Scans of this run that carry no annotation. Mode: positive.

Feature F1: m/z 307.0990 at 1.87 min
pic 123.0461 intensité 23; pic 139.0398 intensité 999; pic 140.0431 intensité 108; pic 151.0396 intensité 62; pic 163.0411 intensité 94; pic 169.0502 intensité 52; pic 181.0505 intensité 108; pic 195.0643 intensité 28; pic 223.0593 intensité 48; pic 247.0631 intensité 33

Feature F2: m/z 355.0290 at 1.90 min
pic 134.9588 intensité 182; pic 139.0412 intensité 894; pic 163.0397 intensité 129; pic 164.9642 intensité 999; pic 313.0856 intensité 311; pic 313.1044 intensité 125; pic 314.0977 intensité 136; pic 314.9952 intensité 184; pic 317.9747 intensité 360; pic 336.9992 intensité 231

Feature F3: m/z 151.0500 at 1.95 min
pic 70.9574 intensité 21; pic 72.9368 intensité 392; pic 95.0486 intensité 27; pic 107.0468 intensité 22; pic 111.9693 intensité 73; pic 111.9845 intensité 28; pic 113.9639 intensité 999; pic 123.0445 intensité 270; pic 124.0477 intensité 32; pic 133.0286 intensité 125

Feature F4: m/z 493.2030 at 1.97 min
pic 158.0815 intensité 106; pic 175.1087 intensité 999; pic 176.1111 intensité 101; pic 319.0816 intensité 80

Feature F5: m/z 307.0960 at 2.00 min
pic 139.0400 intensité 999; pic 140.0440 intensité 101; pic 151.0397 intensité 59; pic 163.0401 intensité 86; pic 169.0480 intensité 35; pic 181.0502 intensité 103; pic 195.0640 intensité 29; pic 223.0599 intensité 32; pic 247.0628 intensité 23; pic 289.0757 intensité 21

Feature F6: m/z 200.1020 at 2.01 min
pic 84.9592 intensité 194; pic 89.9412 intensité 181; pic 96.9611 intensité 999; pic 113.9640 intensité 119; pic 117.9344 intensité 782; pic 140.9527 intensité 151; pic 142.9042 intensité 114; pic 158.9472 intensité 138; pic 158.9657 intensité 230; pic 163.0384 intensité 117

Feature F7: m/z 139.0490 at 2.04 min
pic 80.9451 intensité 117; pic 86.0040 intensité 166; pic 97.9673 intensité 101; pic 98.9619 intensité 999; pic 98.9850 intensité 188; pic 100.9585 intensité 232; pic 102.0139 intensité 884; pic 111.0443 intensité 334; pic 121.0256 intensité 188; pic 121.0341 intensité 90

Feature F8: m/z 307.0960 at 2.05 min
pic 139.0399 intensité 999; pic 140.0418 intensité 109; pic 147.0461 intensité 23; pic 151.0405 intensité 101; pic 163.0406 intensité 74; pic 169.0499 intensité 26; pic 181.0512 intensité 86; pic 195.0690 intensité 36; pic 223.0574 intensité 47; pic 247.0594 intensité 27

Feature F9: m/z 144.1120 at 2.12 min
pic 71.0496 intensité 161; pic 84.0448 intensité 222; pic 84.0812 intensité 314; pic 99.0441 intensité 31; pic 112.0765 intensité 999; pic 113.0793 intensité 77

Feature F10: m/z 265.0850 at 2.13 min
pic 112.0773 intensité 109; pic 139.0400 intensité 999; pic 163.0384 intensité 94; pic 177.0557 intensité 68; pic 201.0568 intensité 67; pic 219.0668 intensité 351; pic 221.0433 intensité 228; pic 229.0445 intensité 105; pic 229.0559 intensité 126; pic 247.0604 intensité 489

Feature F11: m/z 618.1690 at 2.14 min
pic 151.0389 intensité 125; pic 163.0396 intensité 182; pic 301.0711 intensité 999; pic 302.0747 intensité 188; pic 319.0816 intensité 537; pic 320.0862 intensité 85; pic 321.0601 intensité 82; pic 471.0931 intensité 710; pic 472.0975 intensité 211; pic 473.1004 intensité 52

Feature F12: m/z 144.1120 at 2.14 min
pic 71.0494 intensité 170; pic 84.0454 intensité 266; pic 84.0812 intensité 393; pic 99.0443 intensité 32; pic 102.0133 intensité 62; pic 103.9557 intensité 44; pic 112.0765 intensité 999; pic 113.0808 intensité 63; pic 119.0503 intensité 49

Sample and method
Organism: Camellia sinensis
This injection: material: green tea
Study: Interlaboratory Comparison of Untargeted Mass Spectrometry Data Uncovers Underlying Causes for Variability
Tags: natural products, green tea, comparison
